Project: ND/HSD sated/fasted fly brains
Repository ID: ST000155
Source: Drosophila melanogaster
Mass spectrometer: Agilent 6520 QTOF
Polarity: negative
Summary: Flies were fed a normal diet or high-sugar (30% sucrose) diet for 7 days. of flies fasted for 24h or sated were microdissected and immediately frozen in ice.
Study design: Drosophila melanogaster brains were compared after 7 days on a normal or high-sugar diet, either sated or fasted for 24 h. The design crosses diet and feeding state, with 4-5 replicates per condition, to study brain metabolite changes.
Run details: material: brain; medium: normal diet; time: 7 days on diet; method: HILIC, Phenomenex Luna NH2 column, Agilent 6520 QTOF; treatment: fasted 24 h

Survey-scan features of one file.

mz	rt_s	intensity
208.936	116	9.0e2
199.168	116	8.9e2
177.040	116	8.3e2
204.912	116	7.6e2
254.959	116	7.2e2
597.525	117	1.3e3
459.327	117	1.2e3
389.278	117	1.1e3
524.277	117	1.1e3
324.237	117	9.8e2
122.967	117	9.0e2
609.555	117	7.2e2
98.952	118	1.1e3
373.278	118	1.1e3
424.330	118	1.1e3
508.475	118	1.1e3
654.587	118	1.0e3
830.592	118	9.7e2
567.533	118	7.1e2
393.220	119	1.3e3
374.287	119	1.1e3
654.580	119	1.1e3
768.552	119	7.8e2
473.273	119	7.7e2
134.973	119	7.4e2
653.305	119	7.2e2
762.526	119	7.1e2
585.343	119	7.0e2
195.049	119	6.7e2
757.556	119	6.6e2
269.034	119	6.4e2
194.939	120	1.8e3
277.224	120	1.5e3
253.217	120	1.5e3
562.516	120	1.2e3
823.584	120	1.1e3
587.509	120	8.9e2
537.510	121	1.7e3
138.940	121	1.1e3
534.489	121	1.1e3
631.550	121	8.4e2
224.028	121	7.8e2
170.120	121	7.8e2
401.268	121	7.5e2
549.534	121	7.0e2
585.339	121	6.9e2
241.056	121	6.2e2
277.221	122	1.4e3
324.232	122	1.3e3
581.344	122	1.2e3
832.595	122	1.2e3
585.513	122	1.1e3
227.202	122	9.3e2
802.565	122	8.7e2
828.582	122	8.0e2
834.581	122	7.6e2
786.562	122	6.2e2
165.039	123	1.9e3
596.334	123	1.0e3
754.553	123	7.6e2
225.019	123	6.4e2
756.560	124	1.5e3
226.145	124	9.7e2
655.582	124	9.3e2
342.252	124	8.9e2
364.360	124	8.7e2
321.217	124	7.5e2
764.542	125	1.1e3
538.518	125	1.0e3
616.515	125	9.5e2
576.494	125	8.9e2
704.463	125	7.9e2
833.591	125	7.1e2
768.545	125	7.0e2
693.455	125	6.9e2
539.520	125	6.3e2
366.337	126	1.9e3
370.260	126	1.8e3
711.305	126	1.7e3
659.500	126	1.1e3
546.460	126	9.9e2
567.542	126	7.8e2
855.561	126	6.8e2
187.121	126	6.8e2
210.150	126	6.6e2
333.234	126	6.5e2
388.272	127	9.9e2
379.218	127	9.1e2
590.488	127	8.5e2
813.546	127	8.4e2
618.518	127	8.3e2
401.264	127	7.6e2
247.047	127	7.2e2
253.036	128	1.6e3
673.478	128	1.2e3
830.594	128	1.1e3
715.505	128	9.3e2
732.509	128	8.1e2
614.536	128	7.8e2
60.017	128	6.7e2
357.284	129	1.9e3
290.212	129	1.9e3
544.452	129	1.8e3
604.523	129	1.6e3
374.289	129	1.4e3
308.223	129	1.3e3
613.542	129	1.3e3
389.269	129	1.3e3
701.507	129	1.1e3
309.297	129	1.0e3
375.204	129	9.3e2
782.567	129	9.2e2
367.339	129	7.8e2
364.354	129	7.3e2
299.028	129	6.9e2
326.234	129	6.8e2
762.525	129	6.4e2
350.301	129	6.4e2
387.269	130	1.7e3
695.453	130	1.6e3
402.311	130	1.1e3
804.568	130	1.1e3
414.295	130	1.1e3
342.252	130	9.7e2
616.509	130	9.2e2
585.509	130	8.9e2
427.362	130	7.6e2
349.230	130	6.4e2
421.154	131	1.9e3
834.592	131	1.3e3
219.173	131	1.1e3
206.164	131	9.2e2
784.582	131	8.1e2
712.307	131	7.3e2
757.558	131	7.1e2
731.552	131	6.5e2
311.079	131	6.4e2
671.465	132	1.5e3
758.565	132	1.4e3
219.175	132	1.3e3
389.256	132	1.3e3
725.507	132	1.2e3
543.463	132	1.1e3
170.118	132	1.1e3
834.584	132	9.6e2
242.178	132	9.0e2
404.300	132	8.9e2
858.587	132	8.1e2
193.054	132	7.3e2
833.583	132	7.0e2
586.511	132	6.2e2
393.215	133	1.9e3
334.232	133	1.1e3
385.179	133	1.1e3
310.305	133	1.0e3
302.282	133	9.6e2
388.277	133	7.8e2
409.206	134	7.3e2
254.093	135	8.7e2
672.268	135	8.1e2
378.218	136	9.9e2
423.157	136	7.9e2
187.114	136	7.3e2
386.256	136	7.3e2
324.231	137	1.4e3
171.135	137	1.3e3
253.039	137	1.0e3
402.306	137	1.0e3
334.234	137	9.7e2
193.049	137	9.0e2
363.222	137	8.3e2
176.929	137	7.8e2
210.150	137	6.4e2
150.985	139	8.7e2
285.046	139	6.8e2
123.012	140	1.5e3
388.273	143	7.3e2
445.192	144	1.6e3
330.221	145	1.6e3
346.217	145	1.2e3
391.254	145	1.0e3
333.232	145	9.8e2
380.219	145	9.6e2
364.222	146	1.6e3
328.245	146	1.3e3
168.962	146	1.1e3
379.219	146	8.6e2
366.230	146	8.0e2
350.240	147	1.7e3
691.975	147	1.6e3
727.992	147	1.5e3
156.946	147	1.3e3
391.200	147	1.0e3
247.043	147	8.6e2
866.004	147	8.6e2
807.988	147	7.5e2
355.168	147	7.1e2
984.994	147	7.0e2
308.225	148	1.1e3
940.003	148	1.1e3
378.213	148	9.7e2
1008.024	148	7.6e2
447.135	148	7.3e2
333.137	148	6.8e2
258.921	149	8.4e2
253.094	150	1.4e3
227.201	150	9.4e2
211.132	150	9.4e2
292.889	151	1.0e3
261.063	151	1.0e3
336.899	151	9.3e2
375.204	151	7.1e2
115.075	152	1.8e3
174.956	152	1.6e3
328.249	152	1.5e3
1010.028	152	1.4e3
1031.980	152	1.1e3
867.002	152	8.6e2
337.215	152	8.0e2
963.002	152	7.9e2
827.982	152	7.1e2
199.158	153	1.3e3
179.074	153	1.2e3
994.032	153	1.1e3
1036.062	153	6.8e2
352.858	153	6.3e2
212.074	154	1.4e3
482.326	154	1.3e3
345.249	154	8.2e2
319.153	154	7.0e2
129.055	154	6.3e2
239.059	155	1.2e3
161.028	155	9.7e2
112.984	155	8.5e2
185.152	155	7.0e2
158.126	155	6.9e2
138.017	155	6.5e2
699.496	156	1.6e3
236.177	156	1.2e3
700.502	156	1.2e3
129.091	156	1.1e3
687.537	156	1.1e3
855.977	156	8.7e2
725.506	156	8.5e2
723.496	156	6.8e2
672.472	156	6.3e2
812.545	157	1.8e3
830.593	157	1.3e3
768.535	157	1.2e3
806.576	157	1.2e3
828.576	157	1.0e3
317.219	157	9.2e2
826.546	157	8.3e2
764.535	158	1.8e3
230.091	158	1.3e3
802.562	158	1.2e3
671.460	158	1.2e3
756.563	158	1.1e3
695.463	158	8.5e2
782.563	158	8.4e2
762.524	158	7.2e2
706.989	158	7.0e2
230.094	159	1.4e3
217.099	159	1.0e3
852.542	159	7.5e2
192.899	159	7.0e2
715.518	159	6.5e2
576.328	160	1.8e3
616.325	160	1.5e3
407.215	160	1.4e3
455.216	160	7.5e2
323.231	160	6.7e2
279.245	161	1.9e3
614.312	161	1.7e3
504.308	161	1.4e3
526.313	161	1.3e3
506.323	161	1.3e3
590.309	161	1.3e3
530.297	161	1.2e3
480.308	161	1.1e3
194.081	161	9.9e2
588.296	161	9.6e2
854.556	161	7.5e2
651.602	161	7.4e2
478.296	161	7.0e2
437.267	161	6.5e2
329.183	161	6.3e2
390.810	161	6.2e2
352.853	162	7.2e2
133.050	162	6.3e2
600.509	163	1.2e3
687.544	164	9.2e2
258.919	164	8.4e2
602.518	164	7.6e2
697.299	166	7.3e2
155.946	167	1.3e3
208.071	167	1.3e3
192.902	167	1.0e3
176.983	167	9.5e2
356.283	167	8.5e2
209.065	167	6.3e2
210.913	168	1.5e3
270.879	168	1.3e3
810.538	169	1.0e3
804.496	169	6.6e2
826.515	170	1.0e3
766.535	170	6.4e2
254.904	170	6.3e2
674.508	172	1.1e3
253.216	172	8.4e2
762.503	172	6.6e2
676.522	173	1.2e3
824.516	173	9.9e2
696.495	173	6.9e2
684.463	174	1.0e3
796.484	174	8.4e2
662.474	175	1.5e3
798.493	175	1.0e3
800.490	176	7.4e2
209.066	177	7.8e2
801.501	177	6.7e2
623.572	178	7.6e2
247.057	178	7.0e2
279.240	179	1.2e3
326.110	179	8.1e2
635.411	180	1.1e3
98.952	180	7.4e2
636.413	180	7.1e2
233.045	180	6.9e2
212.074	181	7.5e2
173.957	183	1.9e3
176.048	184	1.2e3
635.402	185	8.5e2
709.525	186	1.6e3
285.044	186	8.6e2
725.502	187	7.2e2
681.494	189	1.4e3
609.382	189	9.2e2
326.108	189	9.0e2
176.928	189	6.8e2
114.926	190	8.9e2
336.326	190	8.0e2
212.072	190	6.9e2
673.514	191	7.3e2
697.475	191	6.9e2
150.937	192	7.0e2
177.040	192	7.0e2
212.074	192	6.4e2
120.038	193	7.0e2
727.984	193	6.5e2
285.047	194	8.1e2
705.554	194	6.8e2
653.464	196	8.9e2
527.304	196	6.8e2
727.993	197	6.9e2
1016.987	197	6.8e2
992.805	197	6.4e2
596.333	198	1.6e3
302.065	198	1.1e3
603.451	199	1.5e3
677.521	199	1.3e3
731.566	199	9.6e2
138.940	199	8.0e2
966.787	199	7.4e2
1001.245	200	1.8e3
194.939	200	1.7e3
281.035	200	1.2e3
964.769	200	8.4e2
600.510	200	7.3e2
243.062	201	1.6e3
649.491	201	9.9e2
675.510	201	8.0e2
597.338	201	6.6e2
494.360	202	1.7e3
193.056	202	1.1e3
176.983	202	1.0e3
508.337	203	1.1e3
235.181	204	1.1e3
261.055	204	7.3e2
615.536	205	7.2e2
215.036	205	6.2e2
285.097	207	1.6e3
210.917	207	1.5e3
488.312	209	7.1e2
502.291	210	1.3e3
536.250	210	1.1e3
1042.038	210	9.9e2
706.989	210	6.7e2
807.992	210	6.4e2
516.247	211	9.0e2
538.261	211	6.5e2
247.042	212	1.7e3
233.044	212	6.5e2
435.081	213	6.8e2
253.018	213	6.3e2
196.036	214	1.0e3
816.574	215	7.4e2
769.535	216	1.0e3
534.247	216	9.4e2
438.297	216	8.8e2
